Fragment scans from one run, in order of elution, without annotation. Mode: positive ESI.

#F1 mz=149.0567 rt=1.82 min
# m/z,Intensity
88.018,0.484
105.032,0.389
116.011,0.500
116.890,0.397
127.017,0.659
128.016,0.317
132.000,0.317
149.057,1.000

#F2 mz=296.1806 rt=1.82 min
# m/z,Intensity
166.052,0.401
166.083,0.154
175.125,0.187
181.083,0.172
183.097,1.000
184.103,0.157
185.154,0.163
201.110,0.211
213.043,0.199
217.060,0.187
239.224,0.187
243.133,0.169
254.070,0.208
254.902,0.172
257.288,0.235
275.012,0.184
277.036,0.208
278.852,0.166

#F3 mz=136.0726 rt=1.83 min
# m/z,Intensity
97.991,0.094
113.985,0.126
136.072,1.000

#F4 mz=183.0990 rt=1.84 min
# m/z,Intensity
97.064,0.085
97.968,0.176
99.047,0.109
101.061,0.082
105.068,0.072
109.067,0.083
117.976,0.079
123.080,0.085
125.984,0.088
141.958,0.135
153.060,0.063
154.070,0.063
158.967,0.070
159.968,0.210
162.006,0.076
164.111,0.078
167.961,0.088
183.097,1.000

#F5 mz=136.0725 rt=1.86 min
# m/z,Intensity
81.962,0.104
97.908,0.139
109.023,0.104
115.049,0.063
119.151,0.093
133.076,0.123
136.073,1.000

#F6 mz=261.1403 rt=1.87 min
# m/z,Intensity
85.100,0.947
86.093,0.787
103.047,0.867
104.058,0.640
118.086,0.827
121.083,0.787
125.102,0.934
132.101,1.000
132.123,0.773
150.055,0.734
164.182,0.720
167.070,0.720
180.084,0.853
183.098,0.653
203.076,0.907
208.130,0.747
244.109,0.827
245.055,0.880

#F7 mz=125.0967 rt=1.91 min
# m/z,Intensity
81.013,0.145
84.961,1.000
97.989,0.444
107.089,0.436
115.965,0.085
125.094,0.991

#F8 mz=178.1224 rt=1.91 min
# m/z,Intensity
91.054,0.261
115.980,0.360
119.047,1.000
123.076,0.577
125.093,0.514
131.038,0.604
136.018,0.595
136.069,0.378
142.101,0.333
143.067,0.577
143.107,0.396
143.998,0.469
144.108,0.333
155.053,0.406
156.026,0.658
159.971,0.496

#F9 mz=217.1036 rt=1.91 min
# m/z,Intensity
95.081,0.385
115.074,0.590
125.091,0.402
131.077,0.496
143.062,0.564
143.988,0.410
144.077,0.513
147.995,0.359
161.099,0.308
167.011,0.376
183.109,0.419
184.105,0.393
186.061,0.496
194.942,0.385
196.059,0.521
199.093,0.496
199.138,0.479
217.101,1.000

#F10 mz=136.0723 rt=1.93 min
# m/z,Intensity
124.048,0.301
133.051,0.264
136.070,1.000

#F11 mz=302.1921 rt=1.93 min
# m/z,Intensity
102.090,0.263
106.084,0.281
117.068,0.258
123.135,0.300
124.123,0.240
125.095,0.253
137.062,0.253
172.017,0.253
184.165,0.313
208.153,0.313
241.242,0.263
246.033,0.240
247.091,0.258
263.078,0.277
267.173,0.258
270.082,0.304
292.125,0.249
302.194,1.000

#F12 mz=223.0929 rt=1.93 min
# m/z,Intensity
97.971,0.159
105.032,0.244
121.103,0.256
137.066,0.219
138.131,0.293
153.060,0.276
154.055,0.301
163.084,0.159
174.080,0.215
203.023,0.183
204.103,0.126
207.088,0.138
223.091,1.000

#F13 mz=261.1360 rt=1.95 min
# m/z,Intensity
98.975,0.202
114.091,0.192
126.033,0.230
132.101,0.817
155.071,0.353
167.106,0.196
169.049,0.183
176.081,0.180
187.947,0.183
194.024,0.196
194.071,0.180
198.111,0.233
201.135,0.214
213.080,0.180
220.037,0.180
220.996,0.192
232.147,0.208
261.134,1.000

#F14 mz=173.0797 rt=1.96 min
# m/z,Intensity
84.955,0.547
95.094,0.953
97.064,1.000
109.067,0.484
111.046,0.937
114.034,0.953
114.094,0.828
125.979,0.703
126.089,0.234
131.027,0.687
132.000,0.578
137.058,0.594
155.071,0.516
155.105,0.937
158.051,0.266
163.071,0.875

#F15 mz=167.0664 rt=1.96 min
# m/z,Intensity
84.960,0.382
84.984,0.436
105.959,0.536
109.059,0.545
119.975,0.354
121.969,0.255
125.053,0.418
125.979,1.000
130.908,0.245
132.094,0.736
137.024,0.373
148.966,0.491
149.036,0.427
149.074,0.455
152.056,0.591
155.045,0.691
162.005,0.600
167.069,0.582

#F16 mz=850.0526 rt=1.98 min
# m/z,Intensity
195.981,0.270
226.913,0.255
229.920,0.300
245.921,0.260
284.058,0.385
319.938,0.265
360.016,0.325
398.139,0.305
451.961,0.420
565.162,0.270
583.508,0.320
616.119,0.345
621.604,0.275
651.580,0.265
713.304,0.310
808.003,1.000
809.039,0.290
850.042,0.295

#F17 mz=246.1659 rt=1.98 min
# m/z,Intensity
85.063,0.332
114.089,0.342
125.981,0.364
129.104,0.288
132.029,0.359
135.083,0.332
137.096,0.370
148.009,0.299
151.074,0.326
163.053,0.342
178.004,0.321
185.080,0.326
187.094,0.359
188.075,0.293
200.141,0.348
201.045,0.283
233.096,0.326
246.170,1.000

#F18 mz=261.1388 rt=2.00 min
# m/z,Intensity
86.100,0.705
130.051,0.885
139.004,0.872
142.123,0.743
156.132,0.757
165.126,0.705
184.116,0.821
185.105,0.795
188.037,0.743
197.062,0.731
198.113,0.898
202.109,0.872
215.099,0.808
221.904,0.910
224.083,0.923
233.999,1.000
249.918,0.718
257.983,0.743

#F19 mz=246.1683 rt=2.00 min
# m/z,Intensity
81.069,0.422
86.015,0.354
99.078,0.448
104.089,0.448
110.101,0.362
130.050,0.440
132.027,1.000
140.995,0.457
149.056,0.569
155.108,0.431
167.042,0.612
167.068,0.466
169.109,0.457
189.042,0.388
193.128,0.569
200.130,0.422
219.960,0.379
227.036,0.466

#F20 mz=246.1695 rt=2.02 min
# m/z,Intensity
117.049,0.544
125.059,0.473
128.985,0.732
132.025,0.581
153.127,0.571
155.074,0.527
155.140,0.491
169.093,0.527
181.054,0.536
183.098,0.581
187.000,0.527
193.122,0.536
208.064,0.482
217.116,0.455
224.083,0.473
228.158,0.741
241.137,0.455
246.167,1.000

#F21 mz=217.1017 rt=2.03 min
# m/z,Intensity
127.077,0.521
129.005,0.595
129.984,0.574
136.046,0.681
141.088,0.585
143.102,0.606
144.084,0.521
152.083,0.627
159.155,0.840
176.082,0.543
178.047,0.702
182.080,0.734
183.098,0.872
183.128,1.000
184.106,0.659
193.106,0.553
194.967,0.521
201.110,0.585

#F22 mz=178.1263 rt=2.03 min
# m/z,Intensity
95.052,0.750
99.090,0.548
106.094,0.786
119.047,0.762
135.939,0.619
136.069,0.750
140.994,0.524
145.011,0.548
146.054,0.964
150.016,1.000
150.070,0.821
153.077,0.773
154.063,0.786
158.964,0.666
159.057,0.869
166.049,0.655
168.007,0.738
168.077,0.762

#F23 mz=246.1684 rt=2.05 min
# m/z,Intensity
85.023,0.373
86.102,0.449
99.079,1.000
132.026,0.941
134.059,0.373
149.131,0.441
151.114,0.432
154.129,0.364
157.103,0.568
167.068,0.525
201.132,0.458
205.003,0.534
211.135,0.407
212.055,0.373
218.080,0.644
227.135,0.475
228.163,0.508
229.100,0.441

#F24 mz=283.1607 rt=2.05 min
# m/z,Intensity
89.058,0.407
121.029,0.346
125.091,0.383
153.099,0.370
163.996,0.315
177.112,0.500
181.046,0.327
192.091,0.420
201.124,0.401
203.042,0.333
213.182,0.438
215.061,0.395
223.092,0.389
237.098,0.438
242.040,0.340
255.035,0.407
269.110,0.321
283.161,1.000

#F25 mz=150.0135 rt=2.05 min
# m/z,Intensity
105.034,0.500
107.091,0.317
129.059,0.258
130.055,0.600
132.000,1.000
133.007,0.133
150.010,0.500

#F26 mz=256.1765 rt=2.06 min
# m/z,Intensity
84.041,0.246
89.060,0.288
91.058,0.182
109.069,0.231
111.046,0.206
121.094,0.185
133.085,0.520
137.054,0.189
157.035,0.242
157.085,0.174
163.823,0.174
167.140,0.221
194.077,0.206
214.886,0.253
217.016,0.271
222.918,0.192
238.039,0.242
239.148,1.000

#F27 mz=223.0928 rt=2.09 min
# m/z,Intensity
141.954,0.085
150.048,0.167
157.150,0.124
162.997,0.091
170.059,0.109
177.054,0.101
189.118,0.124
197.093,0.157
198.141,0.165
202.050,0.126
204.069,0.079
205.076,0.091
206.076,0.136
207.096,0.124
213.049,0.130
213.089,0.118
221.079,0.093
223.096,1.000

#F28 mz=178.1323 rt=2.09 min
# m/z,Intensity
92.945,0.123
114.951,0.123
131.049,0.096
132.007,0.110
133.067,0.151
134.993,0.114
139.051,0.149
150.024,0.156
151.035,0.072
152.063,0.090
154.041,0.114
154.124,0.123
159.155,0.140
159.958,0.096
168.056,0.145
173.006,0.092
176.115,0.110
178.130,1.000

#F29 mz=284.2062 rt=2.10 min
# m/z,Intensity
145.097,0.808
157.115,0.639
165.054,0.542
171.142,0.567
185.072,0.723
189.091,0.627
195.167,0.627
199.029,0.651
205.081,0.542
207.202,0.603
221.061,1.000
233.093,0.687
239.053,0.627
240.231,0.771
247.245,0.590
249.149,0.639
258.073,0.530
267.129,0.735

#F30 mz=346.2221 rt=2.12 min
# m/z,Intensity
134.084,0.465
145.023,0.465
153.065,0.430
159.117,0.423
185.077,0.528
194.066,0.444
204.089,0.423
205.013,0.416
216.118,0.423
227.177,0.380
229.101,0.514
233.066,0.380
244.070,0.535
261.074,0.451
299.096,0.437
301.192,0.423
327.196,0.444
346.220,1.000

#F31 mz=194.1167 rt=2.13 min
# m/z,Intensity
88.949,0.626
89.058,0.650
98.078,0.855
100.981,0.650
107.046,0.675
119.045,0.795
128.989,0.663
133.090,0.650
136.071,0.747
138.060,0.723
142.884,0.795
149.032,0.614
151.094,0.819
152.942,0.747
153.939,0.711
154.043,1.000
165.019,0.855
171.038,0.759

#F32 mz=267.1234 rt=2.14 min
# m/z,Intensity
123.062,0.285
135.074,0.240
164.113,0.223
171.040,0.178
179.062,0.298
180.157,0.182
184.103,0.264
190.055,0.264
207.093,0.277
212.037,0.231
215.018,0.182
228.116,0.240
231.176,0.322
235.043,0.211
249.072,0.223
249.117,0.293
251.126,0.186
267.124,1.000

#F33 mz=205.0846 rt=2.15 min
# m/z,Intensity
95.085,0.227
101.055,0.230
110.975,0.199
111.040,0.195
113.005,0.250
151.072,0.250
165.077,0.242
169.094,0.312
174.069,0.246
181.041,0.230
181.954,0.211
187.096,1.000
188.070,0.281
188.103,0.215
189.110,0.289
193.078,0.277
197.060,0.211
205.086,0.352

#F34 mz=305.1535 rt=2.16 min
# m/z,Intensity
131.059,0.646
132.080,0.683
137.063,0.683
145.112,0.805
162.080,0.829
173.077,0.646
175.146,0.780
178.049,0.793
199.032,0.634
199.082,0.683
223.028,0.732
223.096,0.768
243.136,0.732
257.029,0.683
275.077,0.659
285.067,1.000
287.267,0.732
289.160,0.634

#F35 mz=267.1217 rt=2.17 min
# m/z,Intensity
97.060,0.510
105.066,0.761
109.096,0.677
113.962,0.531
123.120,0.469
128.076,0.469
155.993,0.458
187.074,0.500
206.010,0.625
217.077,0.625
225.016,0.531
233.087,0.448
233.224,0.521
237.083,0.667
241.978,0.469
246.929,0.469
249.109,1.000
251.224,0.437

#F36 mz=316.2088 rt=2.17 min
# m/z,Intensity
102.093,0.211
124.039,0.188
130.161,0.193
149.059,0.818
164.060,0.268
174.046,0.202
209.082,0.226
211.097,0.185
212.173,0.205
216.118,0.185
220.072,0.188
221.061,0.179
225.183,0.208
226.087,0.211
238.097,0.259
240.070,0.232
267.121,0.196
316.210,1.000

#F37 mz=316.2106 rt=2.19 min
# m/z,Intensity
81.029,0.177
99.043,0.158
108.996,0.190
115.042,0.311
149.057,0.390
155.034,0.177
155.956,0.158
159.065,0.290
179.024,0.164
212.167,0.309
216.123,0.393
225.117,0.164
232.845,0.166
248.092,0.164
274.060,0.245
300.189,0.201
314.167,0.222
316.208,1.000

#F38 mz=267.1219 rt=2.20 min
# m/z,Intensity
98.977,0.236
143.086,0.193
168.020,0.201
184.127,0.197
201.036,0.209
208.053,0.213
209.106,0.197
217.072,0.201
218.095,0.213
221.038,0.220
222.130,0.201
225.019,0.217
243.952,0.201
247.041,0.224
248.136,0.209
249.114,0.213
257.055,0.205
267.120,1.000

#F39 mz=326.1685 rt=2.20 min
# m/z,Intensity
89.058,0.292
120.082,0.278
124.043,0.288
156.073,0.401
165.077,0.335
213.078,0.297
223.129,0.316
227.096,0.311
228.077,0.302
232.060,0.288
237.031,0.269
253.083,0.292
280.170,0.453
281.171,0.264
284.172,0.311
286.277,0.278
324.145,0.302
326.164,1.000

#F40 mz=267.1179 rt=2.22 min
# m/z,Intensity
107.085,0.283
110.073,0.283
155.118,0.345
164.004,0.340
181.084,0.309
184.022,0.340
208.119,0.314
213.043,0.314
213.136,0.283
214.057,0.397
221.171,0.289
237.074,0.278
246.052,0.289
249.055,0.309
249.116,0.541
259.074,0.309
259.106,0.294
267.121,1.000

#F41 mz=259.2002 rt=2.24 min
# m/z,Intensity
95.042,0.145
99.082,0.156
100.034,0.145
146.043,0.171
153.095,0.133
156.139,1.000
157.139,0.175
158.146,0.149
167.071,0.123
170.059,0.230
183.050,0.126
217.060,0.159
218.057,0.118
221.115,0.128
229.090,0.140
239.237,0.118
240.999,0.114
243.121,0.128

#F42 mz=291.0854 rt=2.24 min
# m/z,Intensity
93.947,0.295
123.041,0.341
129.053,0.347
132.032,0.301
139.039,1.000
139.060,0.335
140.040,0.335
151.085,0.358
161.062,0.301
165.052,0.364
169.051,0.318
193.128,0.335
207.062,0.437
213.107,0.301
217.005,0.295
247.129,0.301
257.154,0.335
274.271,0.330

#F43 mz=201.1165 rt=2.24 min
# m/z,Intensity
94.085,0.549
98.103,0.473
99.044,1.000
123.089,0.450
137.096,0.511
139.072,0.404
140.103,0.946
156.138,0.519
158.114,0.817
166.124,0.435
168.079,0.427
168.131,0.466
180.050,0.435
181.060,0.534
182.097,0.519
183.101,0.527
192.852,0.542
201.120,0.473

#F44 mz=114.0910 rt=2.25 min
# m/z,Intensity
90.016,0.034
90.944,0.030
92.049,0.044
94.947,0.027
97.061,0.042
98.086,0.048
114.093,1.000

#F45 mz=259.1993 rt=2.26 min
# m/z,Intensity
93.072,0.121
96.090,0.121
107.124,0.182
115.036,0.128
121.038,0.128
128.109,0.155
139.075,0.133
146.045,0.169
156.137,1.000
156.165,0.171
157.132,0.243
158.129,0.121
166.091,0.121
187.104,0.142
199.024,0.139
206.125,0.128
217.036,0.142
225.153,0.142

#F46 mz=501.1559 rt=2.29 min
# m/z,Intensity
137.059,0.170
142.941,0.140
183.058,0.135
195.100,0.130
201.988,0.182
237.999,0.135
262.157,0.150
273.103,0.138
283.124,0.145
283.145,0.142
285.128,0.142
303.123,0.130
318.146,0.145
335.091,0.135
337.092,0.160
339.215,0.130
386.114,0.160
501.159,1.000

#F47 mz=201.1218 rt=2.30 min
# m/z,Intensity
97.047,0.246
97.100,0.222
109.023,0.225
112.120,0.215
123.085,0.215
124.995,0.211
140.044,0.239
140.105,1.000
141.110,0.352
143.997,0.320
157.145,0.260
158.119,0.747
159.017,0.232
166.019,0.239
167.065,0.208
180.022,0.236
183.109,0.394
201.126,0.532

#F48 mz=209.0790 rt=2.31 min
# m/z,Intensity
107.087,0.290
121.035,0.196
121.112,0.250
132.961,0.223
133.103,0.245
138.997,0.210
149.051,0.219
163.030,0.219
165.118,0.237
166.118,0.196
169.119,0.286
179.054,0.326
181.081,0.245
183.042,0.245
187.019,0.214
191.063,0.210
207.050,0.272
209.077,1.000

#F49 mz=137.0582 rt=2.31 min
# m/z,Intensity
117.538,0.272
119.049,0.226
128.367,0.136
133.555,0.221
137.058,1.000

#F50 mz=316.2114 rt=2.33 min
# m/z,Intensity
99.045,0.191
102.089,0.791
137.061,0.219
149.056,0.381
159.130,0.203
185.124,0.191
197.077,0.319
209.083,0.541
221.079,0.213
227.098,0.191
244.166,0.203
251.117,0.219
263.091,0.562
270.798,0.216
281.101,0.525
286.116,0.200
297.066,0.228
316.209,1.000

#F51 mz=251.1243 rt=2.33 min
# m/z,Intensity
113.985,0.215
121.059,0.222
149.007,0.219
151.080,0.144
159.002,0.167
175.041,0.152
188.070,0.248
193.085,0.274
195.047,0.256
206.116,0.193
208.983,0.167
211.020,0.163
214.121,0.263
217.097,0.226
235.086,0.189
236.129,0.215
237.916,0.167
251.121,1.000

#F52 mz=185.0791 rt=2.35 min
# m/z,Intensity
97.106,0.225
111.042,0.121
114.106,0.106
123.078,0.132
141.096,0.112
148.092,0.122
149.010,0.122
150.043,0.110
151.040,0.106
152.061,0.108
153.055,0.247
154.061,0.155
163.113,0.132
167.109,0.157
168.121,0.128
170.053,0.110
180.013,0.178
185.082,1.000

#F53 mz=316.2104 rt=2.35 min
# m/z,Intensity
102.090,0.349
123.112,0.159
125.013,0.169
149.064,0.337
166.056,0.227
166.829,0.169
179.035,0.183
185.087,0.177
190.063,0.177
194.057,0.173
197.081,0.213
203.063,0.141
209.082,0.249
227.091,0.201
251.092,0.181
263.124,0.145
281.106,0.203
316.213,1.000

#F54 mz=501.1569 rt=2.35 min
# m/z,Intensity
120.079,0.137
175.955,0.146
185.078,0.135
203.065,0.170
245.068,0.135
250.101,0.137
277.083,0.141
283.142,0.168
287.065,0.130
297.035,0.141
300.092,0.182
303.030,0.148
310.026,0.141
343.137,0.177
372.177,0.164
410.084,0.164
475.170,0.144
501.159,1.000

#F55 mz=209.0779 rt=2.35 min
# m/z,Intensity
107.087,0.358
110.037,0.420
119.047,0.327
127.039,0.302
165.063,0.531
169.120,0.364
173.074,0.315
173.116,0.333
178.058,0.444
181.068,0.475
185.021,0.376
185.059,0.512
189.039,0.327
189.962,0.333
192.049,0.352
193.134,0.420
199.111,0.463
209.078,1.000

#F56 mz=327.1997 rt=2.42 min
# m/z,Intensity
89.061,0.958
107.048,0.464
117.092,0.255
132.110,0.268
133.087,0.607
167.104,0.260
177.112,0.552
193.051,0.260
194.043,0.268
195.064,0.268
195.094,0.310
215.149,0.255
259.057,0.272
267.027,0.260
283.024,0.268
309.186,0.260
323.111,0.272
327.197,1.000

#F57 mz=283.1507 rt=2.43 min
# m/z,Intensity
107.046,0.181
114.064,0.206
121.101,0.171
128.070,0.171
153.060,0.209
155.178,0.196
156.180,0.227
158.997,0.181
163.104,0.174
169.070,0.165
177.153,0.187
180.109,0.209
181.057,0.206
209.141,0.196
219.115,0.181
253.061,0.178
265.144,0.224
283.152,1.000

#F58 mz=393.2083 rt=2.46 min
# m/z,Intensity
136.057,0.084
137.044,0.075
166.089,0.073
175.049,0.070
195.133,0.071
197.080,0.073
255.000,0.068
263.165,0.074
276.140,0.068
283.141,0.120
293.077,0.068
313.827,0.080
373.145,0.127
375.158,0.083
386.696,0.094
391.079,0.070
391.152,0.108
393.208,1.000

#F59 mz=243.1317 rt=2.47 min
# m/z,Intensity
84.043,1.000
86.097,0.552
103.053,0.580
105.070,0.552
107.080,0.542
109.065,0.841
124.085,0.589
132.100,0.748
147.116,0.589
197.126,0.869
207.136,0.916
209.126,0.533
213.054,0.617
218.077,0.655
222.074,0.589
225.114,0.523
226.156,0.514
235.097,0.570

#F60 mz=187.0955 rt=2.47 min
# m/z,Intensity
95.054,0.404
95.087,0.398
97.066,0.434
101.059,0.355
104.030,0.355
111.080,0.410
123.084,0.428
128.946,0.374
129.084,0.355
131.081,0.325
141.090,0.361
142.096,0.398
147.079,0.434
151.070,0.410
159.102,0.446
164.980,0.367
169.013,0.355
187.094,1.000

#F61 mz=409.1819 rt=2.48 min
# m/z,Intensity
98.993,0.397
116.070,0.387
158.992,0.325
209.040,0.340
221.088,0.314
251.072,0.325
256.150,0.361
271.099,0.320
278.158,0.474
288.099,0.314
327.082,0.335
337.157,0.314
344.987,0.366
349.128,0.325
362.226,0.304
368.007,0.387
377.043,0.325
409.180,1.000

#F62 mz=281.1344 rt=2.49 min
# m/z,Intensity
86.093,0.278
111.044,0.294
116.103,0.314
121.975,0.294
177.170,0.351
179.072,0.309
179.115,0.361
191.012,0.351
196.084,0.464
199.998,0.289
205.195,0.289
245.139,0.283
251.095,0.345
251.136,0.335
264.124,0.330
265.145,0.552
275.150,0.289
281.134,1.000

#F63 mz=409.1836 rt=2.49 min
# m/z,Intensity
98.007,0.235
176.061,0.248
177.080,0.317
179.040,0.278
184.062,0.248
198.105,0.278
209.106,0.278
239.052,0.296
268.119,0.252
278.168,0.252
314.120,0.261
323.147,0.226
330.091,0.235
337.102,0.278
351.148,0.226
357.133,0.283
363.078,0.248
409.185,1.000

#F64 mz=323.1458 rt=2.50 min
# m/z,Intensity
86.100,0.524
109.077,0.413
137.098,0.476
165.090,0.508
167.070,0.365
175.070,0.500
179.104,0.357
189.097,0.532
200.051,0.397
205.084,0.611
206.051,0.357
228.101,0.365
234.084,0.421
263.130,0.389
285.044,0.381
286.163,0.389
306.124,0.373
323.144,1.000

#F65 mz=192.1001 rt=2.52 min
# m/z,Intensity
99.043,0.186
107.046,0.221
131.068,0.213
139.044,0.228
139.982,0.243
146.054,0.255
147.048,0.228
154.999,0.213
159.913,0.251
163.940,0.205
167.978,0.217
168.988,0.190
169.042,0.475
173.095,0.209
173.124,0.209
174.056,0.251
174.098,0.213
192.103,1.000

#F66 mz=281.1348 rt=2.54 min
# m/z,Intensity
95.868,0.455
107.083,0.482
121.108,0.562
125.093,0.500
140.023,0.482
153.097,0.562
162.052,1.000
163.028,0.562
187.114,0.750
197.152,0.491
203.088,0.509
205.118,0.500
207.068,0.544
247.248,0.473
251.069,0.500
263.090,0.482
264.089,0.473
266.150,0.607

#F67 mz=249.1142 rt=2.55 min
# m/z,Intensity
97.031,0.576
112.081,0.386
136.087,0.379
142.013,0.644
142.115,0.462
164.039,0.402
165.093,0.500
168.092,0.485
171.072,0.477
171.108,0.470
178.134,0.485
193.078,0.409
204.065,0.424
207.005,0.455
215.029,0.636
219.015,0.500
240.101,0.659
249.114,1.000

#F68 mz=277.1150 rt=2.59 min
# m/z,Intensity
86.095,0.287
109.880,0.287
120.083,1.000
121.081,0.337
122.961,0.442
166.084,0.298
189.047,0.387
201.028,0.337
207.132,0.304
219.018,0.337
225.144,0.315
228.063,0.354
231.114,0.425
241.141,0.321
243.139,0.387
247.088,0.458
248.045,0.381
267.771,0.309

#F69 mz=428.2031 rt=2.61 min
# m/z,Intensity
133.083,0.312
160.009,0.320
171.046,0.294
183.122,0.263
184.074,1.000
185.078,0.263
218.045,0.307
219.156,0.351
222.026,0.281
227.869,0.312
255.149,0.434
265.139,0.583
266.141,0.290
315.090,0.333
323.108,0.298
348.226,0.268
413.206,0.268
428.204,0.702

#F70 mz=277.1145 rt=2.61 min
# m/z,Intensity
86.102,0.562
113.098,0.611
116.032,0.669
120.077,0.455
122.090,0.455
157.103,0.595
160.993,0.463
161.089,0.595
167.084,0.512
205.113,0.554
210.108,0.545
225.153,0.479
228.047,0.604
231.108,1.000
245.089,0.604
250.075,0.545
265.088,0.545
267.150,0.529

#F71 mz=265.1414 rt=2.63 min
# m/z,Intensity
119.085,0.290
128.027,0.329
130.080,0.319
135.083,0.357
157.078,0.338
159.075,0.309
172.132,0.425
190.071,0.309
203.145,0.290
211.054,0.304
217.118,0.300
220.093,0.309
228.119,0.348
231.119,0.729
238.076,0.290
246.183,0.329
249.115,0.643
265.138,1.000

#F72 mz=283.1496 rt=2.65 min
# m/z,Intensity
115.086,0.484
123.089,0.272
139.079,0.281
150.092,0.293
155.106,0.342
158.113,0.285
161.936,0.333
208.096,0.268
241.063,0.285
241.085,0.362
243.068,0.297
244.102,0.313
246.139,0.260
247.127,0.451
265.141,0.654
265.256,0.281
271.103,0.285
283.153,1.000

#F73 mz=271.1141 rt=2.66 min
# m/z,Intensity
93.072,0.454
99.049,0.408
107.048,0.539
108.056,0.523
158.992,0.454
161.046,0.408
169.091,0.423
177.091,0.477
191.108,0.438
195.105,0.485
209.155,0.477
223.067,0.492
225.102,0.415
243.089,0.461
250.075,1.000
255.099,0.446
255.126,0.777
265.055,0.500

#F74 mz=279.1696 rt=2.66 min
# m/z,Intensity
86.095,1.000
94.085,0.401
108.054,0.366
115.072,0.500
115.087,0.337
120.076,0.413
127.070,0.413
154.120,0.506
161.092,0.360
179.120,0.355
184.076,0.355
196.040,0.378
215.009,0.372
238.905,0.395
250.075,0.337
263.175,0.355
265.094,0.419
279.168,0.872

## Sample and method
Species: Homo sapiens
Mass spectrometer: maXis
Method: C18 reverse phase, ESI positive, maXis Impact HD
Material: skin swab, palm
Clinical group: healthy
Extract: ethanol-water (1:1)
Title: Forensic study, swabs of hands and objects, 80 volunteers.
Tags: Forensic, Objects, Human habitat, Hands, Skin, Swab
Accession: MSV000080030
